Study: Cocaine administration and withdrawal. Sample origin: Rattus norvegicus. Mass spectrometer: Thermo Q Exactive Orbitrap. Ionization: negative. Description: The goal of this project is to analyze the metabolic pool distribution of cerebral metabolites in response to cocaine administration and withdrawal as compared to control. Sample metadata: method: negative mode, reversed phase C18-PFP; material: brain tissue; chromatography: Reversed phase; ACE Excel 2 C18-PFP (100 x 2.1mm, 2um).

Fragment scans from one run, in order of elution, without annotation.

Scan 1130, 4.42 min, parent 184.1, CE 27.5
68.9/19;
89.0/58;
97.0/16;
100.9/18;
109.2/17;
138.9/100;
139.9/20;
141.0/21;
165.1/74;
184.3/16

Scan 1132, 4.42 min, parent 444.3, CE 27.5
128.0/61;
146.0/98;
271.2/40;
315.2/69;
399.1/16;
400.3/51;
401.5/14;
425.5/19;
426.3/100;
427.4/59

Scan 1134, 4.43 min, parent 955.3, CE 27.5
922.6/5;
929.0/13;
931.5/10;
932.2/8;
933.3/7;
934.1/12;
937.8/100;
940.5/5

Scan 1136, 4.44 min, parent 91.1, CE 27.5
59.0/5;
71.0/6;
89.0/4;
90.9/100

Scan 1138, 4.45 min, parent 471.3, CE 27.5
329.0/24;
357.1/44;
377.5/38;
414.6/28;
426.3/51;
427.3/74;
428.4/42;
452.3/43;
453.6/100;
454.4/51

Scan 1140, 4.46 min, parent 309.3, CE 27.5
247.2/100;
248.2/16;
291.2/54;
292.2/10

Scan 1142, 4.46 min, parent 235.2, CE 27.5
78.9/100;
130.6/6;
178.0/6;
191.2/41;
206.3/8;
217.0/13;
220.2/50

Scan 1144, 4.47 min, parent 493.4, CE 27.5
315.1/7;
373.5/8;
394.7/7;
425.5/11;
449.2/18;
450.4/9;
462.3/11;
474.2/11;
475.2/100;
476.3/30

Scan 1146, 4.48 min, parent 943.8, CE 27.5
618.4/25;
619.8/16;
620.4/100;
621.3/33;
760.8/22;
761.7/34;
848.8/19;
870.7/51;
871.6/27;
907.7/18

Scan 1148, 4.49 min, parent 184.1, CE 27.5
68.9/16;
88.9/43;
101.0/20;
109.1/25;
125.0/13;
139.0/100;
140.0/20;
153.2/22;
165.0/34;
167.3/11

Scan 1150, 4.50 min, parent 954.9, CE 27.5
618.4/22;
620.3/11;
642.3/41;
643.3/11;
772.2/11;
929.4/30;
931.7/18;
934.1/9;
936.6/15;
937.5/100

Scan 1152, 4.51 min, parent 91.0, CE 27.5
59.1/4;
70.9/8;
89.0/2;
91.0/100

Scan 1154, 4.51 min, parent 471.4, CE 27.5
195.0/5;
452.1/6;
453.3/100;
454.4/15

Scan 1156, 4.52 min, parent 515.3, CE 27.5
411.3/30;
412.3/7;
497.3/100;
498.4/26

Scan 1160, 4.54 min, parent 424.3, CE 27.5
127.9/24;
295.2/68;
296.4/10;
355.3/5;
379.4/7;
380.3/21;
381.3/6;
406.2/100;
407.3/21

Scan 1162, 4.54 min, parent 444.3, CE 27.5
128.0/36;
146.0/58;
225.0/17;
271.3/40;
314.2/48;
315.2/32;
400.3/100;
401.4/30;
426.2/95;
427.2/38

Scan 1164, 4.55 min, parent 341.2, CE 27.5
223.1/100;
297.1/14;
298.2/16

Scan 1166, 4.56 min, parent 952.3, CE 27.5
930.1/100

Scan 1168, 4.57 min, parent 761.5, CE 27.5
743.8/100;
744.5/5

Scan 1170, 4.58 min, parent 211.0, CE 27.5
154.0/100;
167.0/44

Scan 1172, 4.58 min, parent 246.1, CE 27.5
132.9/24;
147.0/6;
160.0/7;
202.1/5;
206.9/17;
218.0/100;
219.1/17

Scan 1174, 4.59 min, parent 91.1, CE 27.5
59.1/7;
71.0/7;
88.8/3;
90.9/100

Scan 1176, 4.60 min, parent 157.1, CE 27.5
113.0/1;
139.1/1;
157.1/100

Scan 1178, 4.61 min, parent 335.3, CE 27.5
187.1/13;
257.2/4;
272.5/7;
273.3/8;
275.3/18;
290.5/11;
291.3/6;
294.8/100;
316.0/13;
317.1/27

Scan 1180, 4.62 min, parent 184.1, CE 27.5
89.0/75;
101.0/14;
108.9/12;
125.0/13;
139.0/100;
140.0/15;
141.1/43;
165.1/53;
166.1/11;
167.1/13

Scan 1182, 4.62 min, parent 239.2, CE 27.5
83.0/5;
128.9/75;
155.1/5;
195.1/9;
221.1/100;
222.2/8;
223.1/7

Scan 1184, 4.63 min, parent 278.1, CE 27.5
234.1/100

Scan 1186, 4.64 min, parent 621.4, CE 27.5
535.4/100;
536.4/28;
559.4/69;
560.5/22;
603.5/44;
604.4/17

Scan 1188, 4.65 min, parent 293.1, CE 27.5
221.2/38;
236.1/100

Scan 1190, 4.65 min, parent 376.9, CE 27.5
315.0/100;
358.9/7

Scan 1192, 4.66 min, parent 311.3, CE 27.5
249.2/100;
250.3/15;
293.2/42;
294.2/7

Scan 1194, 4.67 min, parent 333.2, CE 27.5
203.2/5;
205.1/8;
217.1/4;
283.2/5;
285.2/56;
286.3/12;
287.2/100;
288.2/21;
315.2/7

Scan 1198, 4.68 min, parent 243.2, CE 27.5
125.0/100;
169.0/23

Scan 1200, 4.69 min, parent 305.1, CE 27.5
249.0/5;
261.2/4;
263.1/5;
277.1/100;
278.1/18

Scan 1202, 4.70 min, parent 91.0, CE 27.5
59.0/4;
70.9/7;
88.9/3;
91.0/100

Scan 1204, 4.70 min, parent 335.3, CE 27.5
271.4/4;
273.2/100;
274.3/17;
291.2/19;
292.3/5;
294.9/16;
299.2/5;
317.2/68;
318.2/12

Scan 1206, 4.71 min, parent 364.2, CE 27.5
246.2/100;
247.2/10;
290.2/12;
319.0/5;
320.2/98;
321.4/8

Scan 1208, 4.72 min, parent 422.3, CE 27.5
123.9/54;
203.0/18;
232.1/24;
256.1/40;
314.3/8;
316.2/100;
317.2/18;
364.3/7;
378.3/9;
405.1/14

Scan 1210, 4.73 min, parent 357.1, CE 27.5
295.1/4;
297.2/9;
313.1/18;
314.2/100;
339.2/21

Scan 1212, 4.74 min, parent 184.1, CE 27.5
88.9/63;
96.9/9;
108.9/26;
112.9/14;
139.1/100;
139.9/14;
142.9/10;
153.2/21;
165.0/53;
166.2/8

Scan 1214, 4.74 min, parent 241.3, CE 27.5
141.0/38;
142.0/7;
198.0/5;
223.1/100;
224.1/16

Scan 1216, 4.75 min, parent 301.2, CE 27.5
227.0/100

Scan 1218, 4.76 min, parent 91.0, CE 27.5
59.0/4;
71.0/5;
89.0/3;
91.0/100

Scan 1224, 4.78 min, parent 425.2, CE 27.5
381.2/100;
382.1/29

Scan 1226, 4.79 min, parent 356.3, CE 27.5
162.0/100;
263.2/6

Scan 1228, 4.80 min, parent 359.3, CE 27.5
203.1/7;
217.2/6;
271.2/10;
297.2/100;
298.2/23;
315.2/75;
316.2/14;
323.3/5;
341.2/47;
342.2/14

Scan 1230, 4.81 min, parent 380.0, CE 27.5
348.1/100

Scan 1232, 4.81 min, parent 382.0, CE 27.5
349.1/31;
350.0/100

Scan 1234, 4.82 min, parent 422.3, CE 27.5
123.9/22;
203.0/6;
232.0/14;
256.1/22;
316.1/100;
317.1/16

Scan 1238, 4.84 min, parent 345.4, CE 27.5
271.2/10;
280.4/50;
281.4/100;
282.4/62;
283.5/8;
313.3/4;
324.4/11;
325.5/32;
326.5/20;
327.4/5

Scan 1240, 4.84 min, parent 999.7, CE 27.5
980.4/25;
985.4/100

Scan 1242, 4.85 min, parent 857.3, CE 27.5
838.0/12;
840.3/64;
841.9/45;
842.7/12;
844.0/9;
844.7/100;
845.5/6

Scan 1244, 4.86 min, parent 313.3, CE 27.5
251.2/100;
252.2/16;
295.3/47;
296.2/9

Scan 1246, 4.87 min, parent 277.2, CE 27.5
205.1/45;
206.2/5;
221.1/6;
233.2/100;
234.3/14

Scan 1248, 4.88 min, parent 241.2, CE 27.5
111.0/16;
113.1/9;
127.0/39;
195.1/10;
197.1/100;
198.1/15;
222.3/11;
223.2/60;
225.2/9;
241.4/13

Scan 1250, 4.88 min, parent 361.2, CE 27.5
299.2/100;
300.3/21;
317.3/24;
318.3/5;
343.2/37;
344.2/10

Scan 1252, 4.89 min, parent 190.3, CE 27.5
190.2/100

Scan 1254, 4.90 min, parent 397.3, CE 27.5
277.3/100;
279.3/36;
316.3/29;
321.2/36;
336.2/93;
351.9/43;
354.2/38;
378.1/44;
379.4/44;
380.3/59

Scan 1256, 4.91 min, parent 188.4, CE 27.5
73.0/1;
107.0/1;
125.1/1;
143.0/1;
163.1/1;
169.2/3;
170.2/1;
171.0/1;
188.4/100

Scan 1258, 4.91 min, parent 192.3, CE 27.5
191.2/100;
192.3/19

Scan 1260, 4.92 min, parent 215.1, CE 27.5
169.1/36;
170.1/4;
179.1/5;
197.1/100;
198.1/10

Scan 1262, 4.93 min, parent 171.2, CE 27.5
126.2/1;
127.0/2;
153.1/2;
171.1/100

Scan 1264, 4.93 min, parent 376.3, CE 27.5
301.1/46;
302.0/13;
314.2/24;
331.0/16;
332.3/14;
343.1/45;
357.2/13;
358.3/100;
359.3/34;
360.3/19

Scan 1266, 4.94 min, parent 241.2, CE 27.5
113.0/41;
127.0/100;
129.0/5;
183.9/9;
197.2/7;
223.1/51;
224.2/4

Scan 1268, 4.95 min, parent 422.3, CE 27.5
123.9/44;
151.0/6;
203.0/22;
229.1/5;
232.0/21;
256.1/26;
314.4/5;
316.1/100;
317.2/14;
377.2/4

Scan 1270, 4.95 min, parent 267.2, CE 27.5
157.2/18;
167.2/11;
169.0/10;
179.1/100;
180.1/11;
181.1/23;
195.2/9;
223.2/56;
224.2/9;
249.2/68

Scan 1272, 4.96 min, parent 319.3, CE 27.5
257.3/10;
275.2/12;
301.2/100;
302.2/20

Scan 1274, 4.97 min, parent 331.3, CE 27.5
313.2/100;
314.3/24;
331.2/4

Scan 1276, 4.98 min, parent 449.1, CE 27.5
242.9/26;
285.2/5;
355.3/9;
385.2/100;
386.2/21;
404.3/6;
431.2/5

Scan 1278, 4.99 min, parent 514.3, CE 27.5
351.3/2;
353.3/9;
354.4/2;
371.3/3;
432.4/2;
450.3/2;
496.4/11;
497.4/2;
512.3/2;
514.3/100

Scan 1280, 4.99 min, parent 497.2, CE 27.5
171.9/30;
173.0/14;
417.2/100;
418.2/31;
479.4/8

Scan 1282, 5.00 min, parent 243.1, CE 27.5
96.9/5;
99.0/7;
127.1/15;
197.1/100;
198.3/6;
207.1/17;
223.1/17;
224.1/12;
225.2/21;
243.2/6

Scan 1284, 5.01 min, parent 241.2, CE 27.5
83.0/11;
139.0/5;
157.1/28;
197.1/18;
223.1/100;
224.2/13

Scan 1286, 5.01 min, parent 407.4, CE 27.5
289.2/11;
325.2/8;
327.3/11;
343.2/70;
344.3/18;
345.3/100;
346.3/25;
353.2/15;
371.2/10;
389.3/7

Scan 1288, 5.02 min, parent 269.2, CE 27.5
169.1/38;
171.0/8;
197.1/8;
223.1/15;
249.2/5;
251.2/100;
252.3/10

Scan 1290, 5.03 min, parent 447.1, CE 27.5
148.9/40;
158.8/15;
179.0/13;
347.2/35;
403.2/23;
417.1/100;
418.1/21;
428.3/15;
432.2/19;
447.2/60

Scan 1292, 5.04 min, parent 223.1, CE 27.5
96.0/14;
123.8/11;
141.0/100;
195.2/9;
205.1/6

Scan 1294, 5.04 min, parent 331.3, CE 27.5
313.2/100;
314.2/25;
331.3/5

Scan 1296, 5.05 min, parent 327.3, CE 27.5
165.2/4;
251.2/8;
265.2/25;
283.2/4;
295.2/100;
296.2/21;
297.3/9;
309.1/17

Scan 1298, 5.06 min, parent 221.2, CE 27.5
177.1/100;
203.2/8

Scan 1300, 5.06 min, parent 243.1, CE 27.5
141.1/13;
197.1/100;
198.1/5;
207.1/8;
223.1/9;
225.2/12

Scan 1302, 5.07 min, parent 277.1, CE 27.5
205.2/57;
233.2/100

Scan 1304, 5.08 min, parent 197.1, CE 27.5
153.1/1;
164.9/3;
179.1/26;
180.3/1;
197.1/100

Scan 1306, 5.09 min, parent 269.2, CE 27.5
127.1/13;
139.0/32;
141.1/38;
155.1/12;
156.9/19;
223.1/9;
225.2/99;
226.3/17;
250.5/13;
251.2/100

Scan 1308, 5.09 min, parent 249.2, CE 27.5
205.2/100;
206.1/10

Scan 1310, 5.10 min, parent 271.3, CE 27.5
143.0/9;
144.0/8;
155.2/4;
211.1/5;
225.2/90;
226.2/26;
251.5/5;
252.4/25;
253.2/100;
254.2/18

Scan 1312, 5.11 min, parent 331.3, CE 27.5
313.3/100;
314.3/24;
331.3/5

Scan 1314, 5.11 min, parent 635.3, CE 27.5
253.2/5;
307.0/11;
381.1/7;
407.3/100;
408.2/14;
463.3/10;
481.2/22;
482.3/4;
543.2/14

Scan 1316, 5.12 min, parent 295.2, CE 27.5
183.2/10;
185.1/31;
195.2/12;
197.1/11;
207.0/34;
209.1/10;
235.1/22;
251.3/22;
277.2/100;
278.3/11

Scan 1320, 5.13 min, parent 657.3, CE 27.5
245.1/32;
253.1/12;
329.0/49;
403.0/7;
481.3/100;
482.3/18;
565.2/48;
566.4/9

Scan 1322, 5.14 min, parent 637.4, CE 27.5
245.0/7;
307.0/6;
407.3/46;
408.2/100;
409.3/12;
464.3/9;
481.4/8;
482.4/29;
483.4/5;
544.3/16

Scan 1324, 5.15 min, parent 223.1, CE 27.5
178.1/4;
205.1/100;
223.1/48

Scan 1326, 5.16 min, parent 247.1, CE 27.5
149.2/10;
203.1/100

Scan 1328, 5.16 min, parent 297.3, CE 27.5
169.1/19;
179.1/6;
185.0/5;
197.2/30;
198.1/5;
237.2/8;
251.2/17;
253.2/4;
279.1/100;
280.3/18

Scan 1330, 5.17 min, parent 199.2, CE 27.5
181.1/1;
199.1/100

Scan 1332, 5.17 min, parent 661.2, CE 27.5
245.0/5;
307.1/10;
433.3/100;
434.3/17;
489.3/8;
507.3/28;
508.3/6;
569.2/13

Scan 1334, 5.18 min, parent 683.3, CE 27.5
245.0/33;
279.3/11;
329.0/43;
403.2/8;
507.3/100;
508.4/26;
591.2/55;
592.2/11

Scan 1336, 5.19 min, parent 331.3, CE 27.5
313.3/100;
314.2/25;
331.2/5

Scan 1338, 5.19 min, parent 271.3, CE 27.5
99.0/6;
155.0/21;
225.2/100;
226.1/13;
235.2/15;
251.2/15;
252.2/7;
253.2/22

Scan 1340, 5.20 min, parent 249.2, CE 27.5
151.1/6;
205.1/100;
231.0/20

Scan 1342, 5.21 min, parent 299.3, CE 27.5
184.0/7;
185.0/7;
239.2/47;
240.2/9;
253.2/77;
254.3/15;
280.2/21;
281.2/100;
282.3/19;
297.4/9

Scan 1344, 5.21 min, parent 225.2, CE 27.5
82.9/1;
207.1/9;
208.1/1;
225.1/100

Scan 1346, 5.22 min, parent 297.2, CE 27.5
139.1/15;
155.1/17;
183.0/100;
184.1/10;
198.0/7;
233.2/6;
253.2/77;
254.2/13;
279.3/7;
297.1/16

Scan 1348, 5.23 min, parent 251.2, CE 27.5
152.1/4;
205.3/14;
206.1/100;
207.1/12;
232.2/13;
248.1/6

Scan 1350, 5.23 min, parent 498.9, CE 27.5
225.2/44;
249.2/100;
250.3/21;
316.7/14;
426.4/18;
427.5/13;
437.4/18;
456.1/12;
481.3/49;
484.3/13

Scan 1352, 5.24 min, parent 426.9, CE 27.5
319.3/100;
320.2/28;
321.2/10

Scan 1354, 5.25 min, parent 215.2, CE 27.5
196.1/7;
215.2/100

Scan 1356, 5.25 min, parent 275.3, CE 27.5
177.1/13;
231.2/100;
257.2/7

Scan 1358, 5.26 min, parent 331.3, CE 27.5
313.3/100;
314.3/17

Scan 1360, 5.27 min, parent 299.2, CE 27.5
163.1/10;
253.4/9;
255.2/100;
281.2/27

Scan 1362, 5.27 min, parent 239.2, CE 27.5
110.9/1;
220.1/2;
221.1/21;
222.3/2;
239.2/100

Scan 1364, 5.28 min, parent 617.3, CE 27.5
223.0/5;
241.1/38;
257.1/26;
301.2/98;
302.3/19;
315.1/69;
316.1/7;
333.1/4;
437.2/100;
438.4/17

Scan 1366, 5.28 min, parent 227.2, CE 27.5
153.1/1;
209.2/4;
227.2/100

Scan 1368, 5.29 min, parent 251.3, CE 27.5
231.1/4;
233.1/100;
234.2/10;
251.2/9

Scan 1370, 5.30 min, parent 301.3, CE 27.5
257.1/100

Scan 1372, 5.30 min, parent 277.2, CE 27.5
179.1/6;
233.2/100;
257.2/5;
259.2/32

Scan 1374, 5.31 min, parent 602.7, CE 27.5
257.3/26;
258.1/4;
277.3/61;
301.2/100

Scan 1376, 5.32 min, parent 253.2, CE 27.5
235.3/8;
253.3/100
